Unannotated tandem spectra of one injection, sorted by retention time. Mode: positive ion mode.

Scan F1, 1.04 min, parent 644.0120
above 20% of base peak: m/z 644.015 602.031
5-20%: m/z 641.185 641.003 639.973 604.071 583.017 561.996 561.935 561.220 558.030 487.015 486.924 469.364 462.079 460.986 454.032 436.042 415.970 386.024 341.043 310.982 300.959 265.065 223.065 222.985
below 5%: m/z 599.836

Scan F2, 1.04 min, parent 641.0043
above 20% of base peak: m/z 641.002 603.014 602.021 430.036
5-20%: m/z 562.769 562.002 558.982 544.980 540.017 518.000 510.946 506.965 505.882 501.966 480.898 478.668 466.769 424.032 417.977 408.932 388.049 355.076 352.951 351.944 329.956 328.996 316.980 186.959

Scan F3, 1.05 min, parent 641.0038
above 20% of base peak: m/z 602.022
5-20%: m/z 640.995 622.733 603.073 603.038 592.245 582.008 569.145 541.002 540.002 539.961 532.799 531.058 518.024 501.987 486.853 478.716 435.082 428.736 350.816 349.091 261.141
below 5%: m/z 601.971

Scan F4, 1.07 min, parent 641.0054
above 20% of base peak: m/z 602.021
5-20%: m/z 622.039 603.024 601.867 558.095 545.935 540.005 538.815 525.081 520.022 519.006 518.015 479.986 455.987 453.050 452.017 419.148 377.177 373.978 335.953

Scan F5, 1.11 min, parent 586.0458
above 20% of base peak: m/z 558.012
5-20%: m/z 586.049 558.994 543.054 532.287 476.079 475.940 474.173 472.988 471.150 467.067 460.476 455.981 450.795 433.973 433.034 413.990 372.048 366.982 329.958 313.206 285.058 238.987 225.055 207.092 129.158
below 5%: m/z 411.979

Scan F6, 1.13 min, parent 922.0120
above 20% of base peak: m/z 922.018
5-20%: m/z 834.580 793.195 735.038 733.898 697.988 679.955 655.341 644.069 626.462 622.060 584.957 555.927 552.143 542.984 535.794 497.104 486.583 383.981 345.126 280.078 273.101 270.075

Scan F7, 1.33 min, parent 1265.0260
above 20% of base peak: m/z 644.004
5-20%: m/z 1044.655 1044.449 922.001 914.623 891.833 798.055 722.858 645.017 622.029 512.954 502.899 400.727 308.816 250.163 235.018 234.020

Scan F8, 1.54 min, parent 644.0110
above 20% of base peak: m/z 644.014 602.025 582.016
5-20%: m/z 639.990 604.015 603.026 562.006 541.999 538.938 537.580 518.023 440.978 433.987 413.263 409.018 395.940 381.929 319.044 248.984 248.087 216.100 165.026
below 5%: m/z 641.493 590.218 583.042 522.136

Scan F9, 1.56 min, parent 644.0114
above 20% of base peak: m/z 644.015 602.030
5-20%: m/z 641.014 633.611 623.005 618.959 603.017 571.930 562.048 561.996 561.913 541.001 540.002 539.944 521.975 519.002 497.938 481.921 458.548 453.427 432.018 431.879 393.964 372.850 334.927 280.974 270.986 248.980

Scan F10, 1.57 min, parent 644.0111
above 20% of base peak: m/z 644.014 602.031
5-20%: m/z 639.988 621.965 620.951 619.832 601.903 597.036 585.876 582.021 561.999 537.986 518.012 510.995 480.746 469.944 455.982 440.791 414.035 409.987 382.824 320.983 310.994 293.081 290.917 287.952 249.116 131.951

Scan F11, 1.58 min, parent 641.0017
above 20% of base peak: m/z 603.028 602.022
5-20%: m/z 637.133 622.044 619.940 604.016 600.075 582.099 582.013 578.992 548.446 540.029 535.937 532.551 520.992 479.992 476.992 469.963 462.104 455.995 434.813 416.980 394.024 392.936 381.044 279.973 274.910 268.924

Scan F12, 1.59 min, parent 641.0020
above 20% of base peak: m/z 603.030 602.078 602.015
5-20%: m/z 637.968 621.104 619.965 601.952 592.147 582.242 568.228 563.079 558.022 551.054 544.860 539.011 538.014 537.983 524.678 521.402 477.987 455.987 428.990 407.832 384.124 383.058 347.007 300.980 296.986

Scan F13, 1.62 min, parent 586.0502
above 20% of base peak: m/z 558.012
5-20%: m/z 586.051 574.260 559.021 558.966 495.997 476.998 476.017 475.970 352.024 343.043 296.084 267.048 251.018 250.904 189.971

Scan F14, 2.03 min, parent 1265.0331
above 20% of base peak: m/z 645.016 644.008 563.276
5-20%: m/z 1147.929 1114.434 898.716 885.207 884.797 723.307 647.599 622.789 569.998 560.896 556.793 550.755 549.678 540.854 473.790 454.876 414.274 382.192

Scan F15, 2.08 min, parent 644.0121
above 20% of base peak: m/z 644.006 603.026 602.013
5-20%: m/z 640.989 639.963 619.954 605.011 582.027 539.995 530.798 521.991 518.022 495.020 458.200 454.954 446.007 445.770 387.311 314.000 309.946 283.026 246.041 178.928

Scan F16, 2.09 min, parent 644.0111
above 20% of base peak: m/z 644.009 602.021
5-20%: m/z 603.019 599.971 597.960 582.007 579.975 575.111 482.956 455.969 443.003 385.096 339.099 309.954 279.986 271.052 228.889
below 5%: m/z 617.967 562.018 538.036 303.195 303.057

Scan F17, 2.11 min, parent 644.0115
above 20% of base peak: m/z 644.003 602.025
5-20%: m/z 640.070 639.979 626.239 622.021 619.992 605.024 603.033 595.979 582.018 580.056 557.050 544.026 541.999 517.951 486.898 476.984 465.978 435.986 426.103 423.168 406.079 352.016 332.943 324.887 299.982 252.934

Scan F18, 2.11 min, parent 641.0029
above 20% of base peak: m/z 602.021
5-20%: m/z 637.926 582.022 552.606 538.366 527.183 521.968 512.068 492.247 477.990 459.105 456.119 400.998 339.983 309.994 292.207 169.081 159.031
below 5%: m/z 623.018 605.517 604.031 603.038 603.003 539.999 518.026 418.044 398.981 234.990

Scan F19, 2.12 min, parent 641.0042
above 20% of base peak: m/z 608.119 606.136 603.155 602.019 575.061 568.141 563.013 547.947 518.006 493.914 470.061 460.955 454.189 437.062 437.003 399.299 398.961 383.817 309.979 278.977
5-20%: m/z 601.964 562.004 545.788 540.009 518.985 486.952 444.735 276.985

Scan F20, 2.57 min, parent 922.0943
above 20% of base peak: m/z 302.073 301.072
5-20%: m/z 428.042 303.068
below 5%: m/z 916.318 800.993 784.562 757.038 690.053 681.025 643.998 643.010 623.028 578.134 560.993 522.137 486.891 442.189 441.469 429.082 416.034 303.112 301.122 295.048 280.094 279.096 270.100 238.971

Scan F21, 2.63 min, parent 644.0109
above 20% of base peak: m/z 644.016 603.020 602.016 517.985
5-20%: m/z 641.015 639.960 622.088 611.192 604.023 599.948 582.023 575.109 561.980 548.142 531.070 524.809 502.777 406.999 394.956 334.088 328.126 323.046 309.953 280.962 279.979 268.045 123.996 112.074

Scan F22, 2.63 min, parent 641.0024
above 20% of base peak: m/z 602.031
5-20%: m/z 638.122 637.961 622.031 620.976 619.934 603.205 603.042 599.964 592.130 584.025 582.006 562.164 519.991 517.993 492.148 455.993 454.023 441.011 415.000 374.115 358.054 325.334 323.228 310.005 268.995 244.023 171.078

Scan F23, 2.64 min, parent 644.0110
above 20% of base peak: m/z 644.008 602.017
5-20%: m/z 639.982 637.956 582.022 562.009 541.010 519.999 518.139 501.980 468.030 463.024 455.934 434.985 417.990 413.970 393.971 363.948 339.061 336.106 329.082 308.007 289.955 271.088 253.000 248.975 123.040 103.987

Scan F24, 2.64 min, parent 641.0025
above 20% of base peak: m/z 641.000 602.027
5-20%: m/z 638.104 631.497 622.028 608.184 604.078 602.142 601.975 583.029 582.043 582.010 579.961 551.052 541.006 518.007 505.933 503.009 457.022 429.046 414.953 358.004 354.038 325.174 324.131 290.119 253.163 232.924

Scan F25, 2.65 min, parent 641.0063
above 20% of base peak: m/z 602.023
5-20%: m/z 637.951 631.996 623.101 620.980 604.036 603.063 589.244 562.006 555.181 481.005 474.042 455.027 453.106 445.131 437.967 426.975 426.073 423.953 384.920 379.124 374.125 370.065 368.893 333.218 326.962 243.937 138.053

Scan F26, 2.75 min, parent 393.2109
above 20% of base peak: m/z 393.215 339.021 150.024
5-20%: m/z 390.250 373.900 373.103 318.043 311.795 300.140 298.046 297.996 291.931 287.103 272.021 270.965 270.297 260.124 237.140 237.041 213.015 209.036 204.984 203.117 201.131 180.105 164.106 149.023 109.078

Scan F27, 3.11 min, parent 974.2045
above 20% of base peak: m/z 354.187 353.186 322.169
5-20%: m/z 717.236 662.301 590.156 516.114 510.120 368.958 324.181 323.172 315.140 238.120 238.020 227.128
below 5%: m/z 901.475 779.423 761.130 716.578 708.235 677.178 643.573 622.019 618.855 532.199 486.110 355.191 322.102

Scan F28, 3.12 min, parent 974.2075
above 20% of base peak: m/z 354.192 353.183 322.172
5-20%: m/z 815.388 814.992 711.029 708.958 669.212 636.131 622.045 622.009 602.686 565.048 531.518 496.073 488.127 466.810 459.138 451.175 369.076 356.198 333.017 323.159 312.079 277.179 227.113 167.106 134.057

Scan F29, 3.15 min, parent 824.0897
above 20% of base peak: m/z 644.013 622.018 203.068
5-20%: m/z 822.353 705.922 682.681 666.082 652.130 616.841 613.656 535.142 525.141 493.139 470.015 455.071 442.204 442.129 389.166 323.181 311.136 296.243 273.022 256.090 237.072 204.068 203.119 203.042 143.077

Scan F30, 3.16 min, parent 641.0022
above 20% of base peak: m/z 603.021 602.024
5-20%: m/z 637.997 625.120 609.113 586.198 555.114 553.947 539.107 526.183 519.605 500.283 473.055 464.172 460.972 432.998 401.043 383.023 379.200 361.172 339.145 328.036 313.079 284.096 228.971 213.140 205.096 165.007

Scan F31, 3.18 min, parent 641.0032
above 20% of base peak: m/z 641.000 602.019
5-20%: m/z 622.023 603.035 602.984 570.322 558.161 557.361 544.177 535.160 532.962 519.175 518.001 495.043 451.051 436.183 435.386 421.214 412.108 377.410 374.101 330.337 328.002 302.177 302.147 298.078 221.110 179.031

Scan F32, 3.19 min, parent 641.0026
above 20% of base peak: m/z 602.024 582.027
5-20%: m/z 629.710 622.025 610.234 603.024 602.417 540.018 532.188 518.008 509.210 504.850 490.190 485.559 462.098 450.076 402.076 400.183 393.058 384.176 330.108 306.109 296.039 267.187 257.042 217.115 204.079 102.068

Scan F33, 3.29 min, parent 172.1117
above 20% of base peak: m/z 172.111 157.087 156.080
5-20%: m/z 158.093 129.057
below 5%: m/z 161.046 154.065

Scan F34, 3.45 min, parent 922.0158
above 20% of base peak: m/z 922.008 532.034 413.098 395.159 318.108
5-20%: m/z 919.361 890.426 867.081 802.287 760.155 743.172 689.278 668.029 619.309 573.082 567.046 565.971 561.164 466.187 361.134 320.984 307.085 276.962 276.117 209.050 205.048 184.069 147.083

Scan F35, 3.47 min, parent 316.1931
above 20% of base peak: m/z 300.193 254.191 149.062
5-20%: m/z 301.992 301.197 298.187 282.188 258.158 243.221 239.165 238.136 225.152 225.122 214.155 200.041 199.137 198.132 190.139 186.132 183.117 175.118 174.107 160.113 156.072 155.002 135.083 125.062 106.029

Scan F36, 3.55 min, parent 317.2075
above 20% of base peak: m/z 315.234 315.211 300.193 300.109 289.142 273.083 254.191 248.055 232.926 221.082 217.147 216.137 215.140 209.033 207.069 187.155 183.115 167.039 158.069 157.094 157.043 149.132 147.079 146.944 139.084 133.104 108.990

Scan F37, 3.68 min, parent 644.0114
above 20% of base peak: m/z 644.007 603.035 602.022 400.472
5-20%: m/z 639.962 622.038 584.030 577.244 565.164 540.001 537.993 488.272 442.977 413.971 384.113 351.192 346.150 331.099 319.022 297.984 279.050 270.052 268.161 237.154 225.985 209.149 175.145 147.118

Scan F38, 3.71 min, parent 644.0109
above 20% of base peak: m/z 644.007 602.028 218.074 131.090
5-20%: m/z 622.025 585.255 582.028 561.195 540.291 487.694 455.239 447.161 436.055 371.989 371.960 368.221 352.725 334.145 319.092 309.153 306.002 304.150 239.112 219.069 187.147 160.018 140.070 126.088

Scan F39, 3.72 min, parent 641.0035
above 20% of base peak: m/z 616.494 602.027 376.194 368.138 129.055
5-20%: m/z 641.001 610.720 603.022 602.120 582.071 562.057 540.008 536.951 534.147 519.997 504.243 465.249 455.998 440.310 398.829 384.084 371.047 348.155 336.170 301.063 252.073 211.053 165.059

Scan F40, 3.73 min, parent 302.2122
above 20% of base peak: m/z 302.215
5-20%: m/z 300.200
below 5%: m/z 287.184 278.029 259.169 257.195 244.172 239.179 219.127 216.021 215.149 215.130 212.144 201.048 199.078 198.128 195.137 194.042 186.985 184.109 169.109 169.013 166.941 165.089 154.086 147.122 110.988 102.058

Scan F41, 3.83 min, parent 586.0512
above 20% of base peak: m/z 558.016 475.990
5-20%: m/z 583.307 528.260 523.116 511.129 494.003 482.187 480.136 476.220 473.164 469.100 458.237 443.172 417.210 392.689 345.095 308.031 289.144 283.098 271.300 267.944 209.137 199.114 188.112 177.092 161.132 157.105

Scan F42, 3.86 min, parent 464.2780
above 20% of base peak: m/z 464.279 434.235
5-20%: m/z 461.280 443.165 428.220 419.102 409.243 368.138 367.448 356.179 353.180 333.163 329.086 323.136 320.136 317.165 301.115 300.994 299.030 296.055 273.139 201.168 195.029 185.089 167.111 159.068 157.024 150.094

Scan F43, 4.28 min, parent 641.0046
above 20% of base peak: m/z 602.017
5-20%: m/z 621.276 609.157 601.783 600.264 545.276 540.999 540.010 517.995 511.404 478.138 456.291 413.085 387.146 359.108 348.230 325.121 318.945 313.105 296.160 291.063 288.836 225.144 213.166 202.021 147.043 135.062 123.078

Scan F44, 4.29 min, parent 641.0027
above 20% of base peak: m/z 641.009 603.028 602.022 582.037 437.118 208.070 99.996
5-20%: m/z 604.009 603.295 602.081 589.376 581.051 569.812 569.209 501.185 480.202 441.187 436.166 408.075 363.167 339.145 328.134 313.149 305.146 236.840 185.026 152.876 148.047

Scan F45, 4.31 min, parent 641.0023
above 20% of base peak: m/z 602.024 147.045
5-20%: m/z 631.507 613.261 602.315 599.387 588.287 579.688 577.296 533.680 527.754 527.256 525.162 523.149 520.311 495.072 476.153 421.316 417.960 411.160 372.186 349.172 339.052 326.175 287.035 205.079 170.110 100.941

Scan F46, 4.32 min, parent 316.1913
above 20% of base peak: m/z 316.189 213.996
5-20%: m/z 311.113 273.185 269.203 258.113 253.162 252.968 252.147 243.208 243.143 223.085 218.126 213.881 199.145 177.930 175.003 171.103 147.085 145.101 143.084

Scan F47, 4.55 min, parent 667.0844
above 20% of base peak: m/z 622.030
5-20%: m/z 623.033 540.006

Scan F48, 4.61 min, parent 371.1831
above 20% of base peak: m/z 371.179 271.212
5-20%: m/z 355.955 353.950 331.200 328.995 325.069 291.182 284.130 274.229 270.976 249.964 244.145 237.922 235.151 229.072 219.133 204.974 201.161 200.145 190.169 177.097 163.093 143.085 139.102 133.104 109.064 95.080

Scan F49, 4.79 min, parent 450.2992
above 20% of base peak: m/z 450.296
5-20%: m/z 419.202 417.223 407.176 352.199 339.173 338.030 337.021 323.226 318.093 305.147 300.130 281.152 278.135 231.154 225.088 214.171 211.076 209.141 197.044 187.115 182.107 161.131 150.135 150.054 141.064 133.102 132.102

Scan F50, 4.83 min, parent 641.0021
above 20% of base peak: m/z 603.028 602.022 601.944 547.199 513.313 459.356 431.260 407.194 345.161 338.190 238.159
5-20%: m/z 639.352 639.226 596.249 592.276 583.031 561.045 517.284 505.158 497.361 479.743 394.133 393.667 321.167 309.205 305.242 297.175 279.239

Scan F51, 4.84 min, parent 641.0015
above 20% of base peak: m/z 640.994 638.442 638.399 602.029 559.293 557.275 517.994 497.289 409.122 388.200
5-20%: m/z 621.297 607.283 606.254 603.947 596.353 595.002 580.264 557.388 543.181 511.675 427.326 360.215 353.036 309.099 258.900 217.124 199.126 183.064

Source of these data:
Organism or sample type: Trachymyrmex septentrionalis fungus garden (with Leucoagaricus fungus)
MS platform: maXis
Run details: latitude and longitude as deposited: 34.58 N, 78.45 W; extract: dichloromethane-methanol 2:1; method: UPLC C18 reversed phase, maXis Q-TOF, ESI positive; material: fungus garden; setting: North Carolina (colony collection site); health: healthy
Project: Fungus-growing T. septentrionalis Gardens Extracts LC-MS/MS
Accession: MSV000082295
